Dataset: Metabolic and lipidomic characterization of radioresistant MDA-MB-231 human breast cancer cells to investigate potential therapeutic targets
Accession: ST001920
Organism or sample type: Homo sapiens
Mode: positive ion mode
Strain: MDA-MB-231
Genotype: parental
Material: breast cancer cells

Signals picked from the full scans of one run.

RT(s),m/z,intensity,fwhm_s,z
22,895.9,2.2e4,4,-
22,835.4,2.0e4,10,-
22,615.0,1.7e4,6,-
22,777.2,1.6e4,7,-
23,816.4,2.6e4,3,-
23,746.3,2.3e4,2,-
23,773.1,1.6e4,2,-
23,504.6,1.6e4,5,-
23,1054.9,1.6e4,1,-
23,985.4,2.0e4,1,-
23,1169.3,2.0e4,6,-
23,1102.0,1.8e4,1,-
23,576.3,2.4e4,5,-
23,611.3,2.0e4,1,-
23,639.5,1.7e4,14,-
23,1032.5,1.6e4,6,-
23,790.9,1.6e4,3,-
23,617.0,1.6e4,3,-
23,825.9,1.6e4,4,-
23,834.2,2.0e4,2,-
23,775.0,2.5e4,9,-
23,785.1,2.4e4,3,-
23,752.5,1.8e4,2,-
23,1042.1,1.6e4,5,-
23,733.7,3.1e4,1,-
23,607.6,1.9e4,3,-
23,582.7,1.6e4,1,-
23,757.9,1.9e4,6,-
23,1014.7,1.8e4,4,-
23,624.8,2.2e4,2,-
23,1033.7,2.2e4,11,1
23,1071.9,2.1e4,7,-
23,614.9,2.1e4,4,-
23,811.8,2.0e4,5,-
24,641.5,2.6e4,1,-
24,775.0,2.4e4,13,-
24,796.1,2.1e4,17,-
24,707.7,1.8e4,2,-
24,1052.0,1.8e4,3,-
24,793.4,1.7e4,7,-
24,796.8,1.7e4,2,-
24,832.2,1.6e4,2,-
24,721.4,2.1e4,9,1
24,834.4,2.1e4,9,-
24,703.4,2.1e4,7,-
24,1168.4,1.8e4,10,-
24,836.5,1.6e4,4,-
24,504.7,1.6e4,1,-
24,810.6,2.7e4,7,-
24,815.0,2.7e4,13,-
24,822.2,2.4e4,4,-
24,718.5,2.4e4,6,-
24,814.5,2.3e4,6,-
24,1035.7,2.0e4,3,-
24,822.5,2.0e4,2,1
24,748.5,1.9e4,5,-
24,591.2,1.7e4,6,-
24,734.7,3.1e4,2,-
24,825.2,2.7e4,2,-
24,746.9,2.3e4,1,-
24,590.7,1.9e4,9,-
24,617.2,1.7e4,2,-
24,812.7,1.7e4,1,-
24,797.1,1.6e4,5,-
24,1156.0,1.6e4,2,-
24,642.8,1.6e4,4,-
24,762.9,1.9e4,3,-
24,1037.3,1.8e4,2,1
24,564.4,1.8e4,9,-
24,1072.5,1.6e4,4,1
24,1037.1,2.2e4,1,-
24,746.2,1.7e4,1,1
24,628.2,1.6e4,1,-
24,1043.8,1.8e4,4,1
24,812.4,1.6e4,11,-
24,1026.9,1.6e4,2,-
24,704.5,2.2e4,4,-
24,834.4,2.0e4,13,-
24,835.1,1.7e4,7,-
24,1069.6,1.6e4,2,1
25,768.5,2.7e4,5,-
25,626.9,2.3e4,12,-
25,796.2,1.8e4,5,-
25,706.5,2.5e4,11,-
25,775.3,2.3e4,2,-
25,585.0,2.0e4,12,-
25,822.7,1.9e4,8,-
25,586.5,1.8e4,1,-
25,625.3,1.9e4,2,-
25,1055.2,1.6e4,2,-
25,823.1,2.3e4,3,-
25,622.7,2.0e4,3,-
25,585.3,2.0e4,2,-
25,817.0,2.9e4,4,-
25,785.0,2.2e4,2,-
25,721.1,2.0e4,3,-
25,848.6,1.9e4,5,-
25,985.4,1.8e4,2,-
25,684.0,2.0e4,5,-
25,577.2,1.9e4,5,-
25,633.0,1.7e4,3,-
25,609.4,2.7e4,11,-
25,833.1,2.2e4,2,-
25,719.8,1.8e4,2,-
25,608.2,3.0e4,7,-
25,507.2,3.0e4,1,-
25,563.1,2.7e4,10,-
25,624.0,2.3e4,6,-
25,733.8,2.3e4,1,-
25,593.6,2.3e4,9,-
25,1009.8,2.2e4,4,-
25,744.5,2.2e4,12,-
25,730.4,2.1e4,4,-
25,643.2,2.0e4,4,-
25,835.3,1.9e4,4,-
25,622.5,1.8e4,9,-
25,806.8,1.8e4,2,-
25,780.5,1.7e4,3,-
25,735.4,1.7e4,5,-
26,769.5,2.1e4,6,-
26,895.5,2.0e4,7,-
26,811.4,1.9e4,6,-
26,986.5,1.8e4,5,1
26,1085.4,1.8e4,1,-
26,1044.4,1.7e4,3,1
26,759.8,2.5e4,4,-
26,986.3,1.9e4,9,1
26,1055.8,1.9e4,13,-
26,1072.0,1.8e4,5,1
26,795.4,1.7e4,3,-
26,638.8,1.6e4,2,-
26,676.2,1.6e4,1,-
26,756.5,1.6e4,5,-
26,750.5,1.7e4,7,-
26,750.6,1.7e4,2,-
26,578.8,3.1e4,4,-
26,744.8,1.7e4,1,-
26,773.6,1.7e4,6,-
26,522.5,1.6e4,3,-
26,825.5,1.6e4,3,-
26,774.5,2.3e4,4,-
26,607.1,2.2e4,5,-
26,576.5,1.7e4,2,-
26,607.7,1.7e4,2,-
26,790.4,1.8e4,6,-
26,746.1,1.7e4,1,-
26,792.5,1.6e4,10,-
26,960.4,1.6e4,1,-
26,627.4,2.2e4,9,-
26,748.5,2.1e4,10,-
26,748.2,2.0e4,3,-
26,625.5,1.8e4,5,-
26,600.6,1.7e4,5,-
26,625.2,1.7e4,1,-
26,580.6,1.6e4,9,-
26,1024.9,1.6e4,0,-
26,759.9,3.1e4,2,-
26,813.3,1.9e4,14,-
26,686.9,1.9e4,1,-
26,1058.2,1.6e4,1,1
27,794.4,2.5e4,5,1
27,1071.0,2.2e4,4,-
27,772.5,1.8e4,9,-
27,985.1,2.3e4,5,-
27,1055.0,1.6e4,7,-
27,783.5,2.1e4,11,-
27,823.7,2.0e4,12,-
27,806.5,1.8e4,3,-
27,678.4,1.7e4,1,-
27,641.3,1.6e4,2,-
27,704.5,2.6e4,5,-
27,1037.1,2.0e4,7,-
27,595.9,1.9e4,5,-
27,822.1,1.8e4,14,-
27,828.2,1.8e4,2,1
27,623.0,1.7e4,8,-
27,826.7,1.7e4,5,1
27,596.2,2.2e4,7,-
27,1043.1,1.9e4,5,-
27,630.9,1.9e4,10,-
27,730.5,1.8e4,5,-
27,777.1,1.7e4,4,-
27,522.6,1.7e4,5,-
27,805.0,2.9e4,15,-
27,1009.5,2.8e4,2,-
27,593.1,2.8e4,4,-
27,768.5,2.6e4,4,-
27,817.1,2.6e4,3,-
27,576.7,2.2e4,10,-
27,796.3,2.0e4,6,-
27,624.8,2.6e4,9,-
27,578.0,2.4e4,2,-
27,896.4,1.9e4,6,1
27,590.8,1.9e4,4,-
27,647.1,1.8e4,3,-
27,776.1,1.7e4,4,-
27,704.9,1.7e4,2,-
27,626.2,1.7e4,3,-
27,645.0,1.6e4,1,-
27,750.2,1.6e4,4,-
27,792.6,1.6e4,7,1
27,812.6,1.6e4,5,-
28,790.6,2.0e4,3,-
28,504.6,1.6e4,3,-
28,612.8,2.3e4,2,-
28,613.0,2.2e4,4,-
28,794.6,2.1e4,6,-
28,1036.0,2.0e4,9,1
28,794.6,2.2e4,5,-
28,841.1,2.0e4,2,-
28,806.3,1.9e4,11,-
28,641.1,1.8e4,9,-
28,763.4,1.8e4,18,-
28,564.3,1.8e4,5,-
28,813.7,1.6e4,4,-
28,1057.0,1.6e4,3,-
28,1014.4,2.2e4,8,-
28,809.7,1.9e4,3,-
28,752.5,1.7e4,1,-
28,809.2,1.6e4,2,-
28,703.6,2.7e4,2,-
28,507.3,2.5e4,1,-
28,576.8,2.4e4,5,-
28,783.9,2.3e4,5,-
28,1036.1,2.1e4,10,1
28,624.2,1.7e4,2,-
28,782.5,3.1e4,3,-
28,592.9,2.9e4,5,-
28,762.1,2.3e4,1,-
28,680.1,2.3e4,4,-
28,747.5,2.1e4,8,-
28,577.4,1.8e4,3,-
28,772.6,1.8e4,2,-
28,1072.1,1.6e4,8,-
28,815.1,2.8e4,13,-
28,641.8,2.0e4,1,-
28,836.2,1.7e4,5,-
28,774.1,1.6e4,1,-
28,610.2,3.1e4,8,-
28,578.8,2.7e4,5,-
28,796.8,2.4e4,5,-
28,777.2,1.9e4,6,-
28,522.5,1.7e4,13,-
28,680.3,1.6e4,2,-
28,830.8,1.6e4,3,-
28,808.6,2.7e4,9,-
28,895.5,2.4e4,3,-
28,733.2,2.3e4,1,1
28,1035.6,1.9e4,4,-
28,643.1,1.9e4,4,-
28,632.8,1.8e4,4,-
28,642.8,1.6e4,1,-
28,808.3,1.6e4,2,-
28,1034.2,1.6e4,3,-
29,785.9,2.6e4,4,-
29,825.0,2.0e4,25,-
29,1040.6,1.6e4,4,1
29,778.4,1.6e4,4,-
29,762.7,2.7e4,1,-
29,944.2,2.0e4,5,-
29,826.2,1.8e4,3,-
29,770.5,1.8e4,3,-
29,1169.4,1.7e4,2,-
29,986.2,1.6e4,13,-
29,821.1,2.4e4,17,-
29,1014.6,2.1e4,4,-
29,596.3,2.0e4,8,-
29,617.9,1.8e4,4,-
29,833.3,2.5e4,9,-
29,776.2,2.1e4,2,-
29,834.9,2.1e4,6,-
29,504.6,2.0e4,2,-
29,748.8,1.8e4,3,-
29,480.7,1.6e4,3,-
29,823.1,2.4e4,9,-
29,676.8,1.6e4,6,-
29,719.0,1.6e4,2,-
29,1038.4,1.6e4,4,-
29,721.4,2.5e4,6,-
29,822.7,2.0e4,6,-
29,1042.0,1.6e4,4,-
29,799.0,2.3e4,7,-
29,626.6,2.2e4,5,-
29,703.5,2.1e4,2,-
29,896.8,2.1e4,2,-
29,1032.3,1.6e4,1,1
29,1026.5,1.6e4,2,-
29,641.6,2.1e4,3,-
29,772.7,2.1e4,6,-
29,508.7,2.0e4,6,-
29,580.3,1.8e4,1,-
29,615.3,1.8e4,2,-
29,1037.3,1.8e4,4,-
29,684.8,1.7e4,3,-
29,614.4,1.6e4,4,-
29,643.9,1.6e4,1,-
30,508.5,2.1e4,1,-
30,1038.7,2.0e4,6,1
30,806.3,1.7e4,6,-
30,1043.3,1.7e4,2,-
30,578.5,3.0e4,2,1
30,985.2,2.3e4,5,-
30,758.0,2.2e4,2,-
30,833.6,1.9e4,5,-
30,1072.6,1.7e4,7,-
30,1057.3,1.6e4,3,-
30,811.7,2.0e4,9,-
30,780.4,1.9e4,5,-
30,1043.9,1.8e4,5,-
30,504.5,1.8e4,3,-
30,1014.3,2.6e4,4,1
30,810.7,2.0e4,6,-
30,684.2,1.8e4,11,-
30,814.2,1.7e4,6,-
30,1028.7,1.6e4,3,-
30,773.8,1.6e4,3,-
30,627.2,2.4e4,11,-
30,625.2,2.2e4,10,-
30,564.3,1.7e4,4,-
30,805.7,1.8e4,3,1
30,1041.7,1.6e4,3,-
30,748.3,1.6e4,1,-
30,1058.4,1.6e4,3,-
30,784.8,3.2e4,9,-
30,833.5,2.5e4,7,1
30,895.7,2.3e4,2,-
30,719.7,2.1e4,12,-
30,707.5,1.8e4,4,-
30,617.2,1.7e4,3,-
30,769.5,1.7e4,6,-
30,742.6,1.6e4,6,-
30,773.1,1.6e4,3,-
30,1013.7,3.0e4,2,-
30,608.2,2.6e4,2,-
30,735.7,2.2e4,2,-
30,1045.6,1.6e4,2,1
31,778.3,1.9e4,2,-
31,1008.9,1.6e4,1,-
31,750.4,1.6e4,6,-
31,627.0,2.9e4,1,1
31,563.4,2.1e4,3,-
31,704.5,2.0e4,5,-
31,1168.4,1.7e4,8,-
31,642.0,1.6e4,10,-
31,592.7,2.9e4,9,-
31,611.8,2.3e4,12,-
31,615.0,2.2e4,5,-
31,815.9,2.1e4,10,-
31,768.2,1.6e4,2,-
31,759.7,3.1e4,3,-
31,832.2,2.3e4,14,-
31,895.6,2.1e4,5,-
31,1037.7,1.8e4,6,-
31,792.0,1.7e4,5,-
31,782.6,2.8e4,4,-
31,826.2,2.0e4,3,-
31,747.7,2.0e4,5,-
31,617.0,1.6e4,6,-
31,592.7,3.1e4,7,-
31,790.5,2.1e4,4,-
31,1036.7,2.1e4,2,1
31,565.2,1.6e4,3,-
31,720.9,2.8e4,1,-
31,823.2,1.7e4,4,-
31,640.9,1.7e4,2,-
31,815.0,2.8e4,16,-
31,624.1,1.9e4,5,-
31,776.6,1.8e4,22,-
31,944.1,1.7e4,3,1
31,1041.3,1.6e4,6,1
32,896.5,1.7e4,12,1
32,748.7,1.7e4,1,1
32,817.1,2.7e4,15,-
32,607.2,2.3e4,10,-
32,811.5,2.0e4,8,-
32,777.2,2.0e4,2,-
32,607.8,2.2e4,8,-
32,797.6,2.1e4,3,-
32,598.8,1.9e4,11,-
32,895.4,1.8e4,2,-
32,1034.2,1.6e4,4,-
32,770.6,1.6e4,2,-
32,575.7,1.6e4,4,-
32,703.5,2.6e4,2,-
32,612.7,2.4e4,12,-
32,809.5,2.0e4,5,-
32,825.4,1.7e4,9,-
32,763.7,1.6e4,5,-
32,758.2,3.0e4,3,-
32,799.0,2.6e4,1,-
32,774.7,2.5e4,8,1
32,706.7,2.5e4,3,-
32,718.6,2.4e4,9,-
32,797.3,2.4e4,4,-
32,625.0,2.3e4,5,-
32,821.9,2.2e4,2,-
32,766.4,2.1e4,8,-
32,590.8,1.9e4,8,-
32,563.1,2.8e4,10,-
32,733.3,2.7e4,1,-
